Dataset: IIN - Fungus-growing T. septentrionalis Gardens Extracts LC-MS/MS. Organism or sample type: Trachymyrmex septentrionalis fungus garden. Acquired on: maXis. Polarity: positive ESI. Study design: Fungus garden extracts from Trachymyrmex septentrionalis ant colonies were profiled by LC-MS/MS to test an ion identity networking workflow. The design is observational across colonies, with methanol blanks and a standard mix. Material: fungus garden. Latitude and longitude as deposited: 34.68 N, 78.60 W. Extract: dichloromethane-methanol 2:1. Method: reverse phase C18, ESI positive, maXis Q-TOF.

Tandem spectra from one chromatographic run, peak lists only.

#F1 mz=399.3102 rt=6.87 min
133.1017 (7), 133.9733 (8), 135.0809 (7), 136.9335 (12), 145.0998 (10), 163.1572 (14), 177.1725 (6), 184.0801 (9), 191.1050 (7), 199.1259 (7), 209.1462 (11), 212.1451 (10), 227.9761 (10), 241.1523 (13), 253.9887 (7), 261.0802 (7), 264.1124 (8), 275.0294 (8), 278.1696 (7), 279.9567 (10), 285.0960 (7), 290.2114 (11), 296.2995 (8), 337.2278 (10), 391.9756 (10), 394.9677 (11), 397.2217 (11), 399.3159 (100)

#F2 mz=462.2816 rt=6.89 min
137.1320 (33), 150.1317 (32), 159.1194 (21), 163.1182 (28), 181.1263 (45), 182.1301 (25), 191.8107 (20), 204.1481 (25), 208.1315 (66), 213.1190 (43), 216.0921 (22), 226.1394 (27), 230.1915 (19), 249.2173 (26), 269.1982 (35), 287.2283 (27), 288.2015 (20), 303.1994 (36), 311.0200 (23), 319.1852 (34), 326.2737 (19), 350.1537 (65), 402.2676 (100), 403.2675 (20), 403.2913 (29), 422.2971 (24), 443.3083 (38), 455.2169 (38)

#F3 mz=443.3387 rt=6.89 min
109.0648 (12), 110.0680 (12), 119.0856 (13), 132.0824 (11), 149.0590 (11), 149.1360 (15), 151.1327 (11), 155.0846 (13), 157.0903 (15), 159.1165 (10), 163.1479 (25), 175.1142 (14), 176.1270 (15), 181.1190 (15), 187.1559 (12), 189.1585 (13), 201.1771 (11), 215.1210 (18), 226.1416 (17), 228.1840 (11), 239.1292 (12), 239.1817 (12), 247.1376 (10), 271.0992 (15), 327.2361 (15), 395.2885 (11), 404.7892 (10), 443.3377 (100)

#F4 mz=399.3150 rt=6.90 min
109.1157 (48), 141.0860 (47), 141.8801 (41), 165.0926 (31), 180.9648 (31), 183.1258 (51), 225.0262 (38), 250.0058 (27), 255.2209 (45), 263.1792 (40), 279.0730 (37), 296.9449 (32), 307.1249 (25), 313.9289 (45), 319.1902 (20), 323.2717 (14), 331.2113 (42), 333.1698 (27), 337.1782 (26), 337.2097 (100), 359.2599 (38), 370.2514 (58), 395.2806 (15), 397.2250 (27), 397.3782 (43)

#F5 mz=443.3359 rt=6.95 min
107.0913 (11), 132.1015 (12), 135.1392 (12), 149.0347 (11), 161.0955 (10), 161.1453 (11), 174.1438 (11), 174.9996 (10), 185.0968 (16), 185.1361 (10), 189.1424 (9), 193.0443 (10), 201.1025 (14), 201.1287 (23), 203.1780 (11), 205.1288 (12), 215.1789 (10), 237.0635 (10), 241.1032 (12), 245.1718 (15), 251.1666 (12), 252.9661 (9), 267.1935 (11), 313.2583 (14), 332.1665 (10), 373.2845 (9), 406.3896 (11), 443.3423 (100)

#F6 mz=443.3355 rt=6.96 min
100.9908 (9), 107.0842 (8), 123.0803 (10), 135.1171 (10), 141.1145 (10), 159.1204 (13), 163.1151 (12), 165.1065 (9), 177.0504 (10), 177.1037 (10), 188.1281 (10), 205.1500 (8), 219.1919 (10), 233.1577 (7), 240.1858 (10), 257.1427 (8), 260.1955 (10), 268.1548 (8), 285.1854 (11), 289.2060 (10), 317.1215 (7), 329.1916 (7), 335.1797 (9), 349.2649 (9), 363.3033 (7), 377.2668 (8), 441.2329 (9), 443.3326 (100)

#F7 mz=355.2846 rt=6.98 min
95.0976 (15), 95.1177 (14), 99.0666 (28), 107.0722 (12), 107.0902 (19), 110.1056 (20), 124.1012 (17), 125.1359 (26), 137.1333 (12), 147.1071 (16), 147.1233 (14), 151.1337 (10), 163.1404 (13), 165.1024 (15), 165.1753 (15), 175.1087 (17), 175.1722 (12), 179.1350 (9), 192.9662 (13), 199.9834 (15), 217.2335 (15), 240.2146 (14), 262.1518 (18), 263.2347 (17), 269.1800 (15), 285.1660 (16), 337.2696 (11), 355.2841 (100)

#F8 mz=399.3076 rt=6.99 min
123.0185 (10), 148.0444 (17), 173.1324 (8), 181.0951 (10), 187.0143 (11), 245.2294 (3), 250.9409 (5), 265.9462 (8), 269.1152 (4), 296.2967 (9), 319.1964 (12), 332.9182 (8), 334.9506 (11), 336.3083 (7), 337.1777 (10), 337.2223 (8), 395.9666 (6), 397.2688 (7), 399.3116 (100)

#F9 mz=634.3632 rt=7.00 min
116.0712 (74), 119.0719 (70), 134.1131 (60), 173.1309 (59), 182.0662 (58), 187.1478 (57), 202.1831 (81), 217.1787 (58), 224.1281 (60), 233.1544 (58), 261.1785 (100), 270.2051 (64), 278.1845 (62), 279.1855 (62), 288.2068 (59), 290.2132 (67), 309.0099 (57), 309.1811 (71), 321.2344 (70), 356.2301 (62), 380.2096 (72), 427.3105 (62), 427.3575 (63), 462.2247 (61), 514.3350 (54), 534.2656 (59), 560.4049 (56), 575.3627 (54)

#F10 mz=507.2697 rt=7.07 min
159.1065 (42), 175.1385 (49), 184.0721 (60), 191.1237 (44), 199.1452 (58), 204.9567 (37), 242.1135 (38), 289.1876 (48), 333.1829 (56), 335.2279 (47), 371.8103 (46), 427.2493 (37), 447.1618 (38), 464.2675 (24), 467.3504 (53), 505.3153 (100)

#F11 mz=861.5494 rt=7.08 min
149.1277 (14), 184.0781 (16), 215.1918 (17), 221.1916 (14), 293.2054 (13), 310.2455 (25), 374.3134 (24), 383.2274 (13), 387.3617 (18), 391.1300 (15), 447.2350 (13), 481.1966 (15), 481.7705 (15), 496.2680 (14), 502.3663 (14), 507.2747 (100), 507.3271 (33), 508.2702 (30), 563.3362 (14), 600.4575 (19), 602.4982 (27), 603.5735 (18), 618.7525 (20), 629.2751 (14), 647.3936 (15), 651.3293 (14), 652.1514 (21), 659.3820 (13)

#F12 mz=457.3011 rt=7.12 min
107.0844 (6), 133.1055 (7), 135.1092 (6), 149.1390 (7), 151.1333 (7), 159.1242 (10), 161.1053 (7), 173.1265 (6), 185.1007 (6), 187.1591 (7), 189.1782 (10), 203.1776 (13), 205.2029 (5), 215.1426 (7), 217.0727 (6), 230.1955 (10), 235.1456 (7), 310.2137 (6), 318.1173 (6), 331.2481 (7), 355.2119 (5), 391.2584 (5), 395.1763 (6), 395.2349 (6), 395.3070 (5), 409.3201 (6), 455.3412 (8), 457.2995 (100)
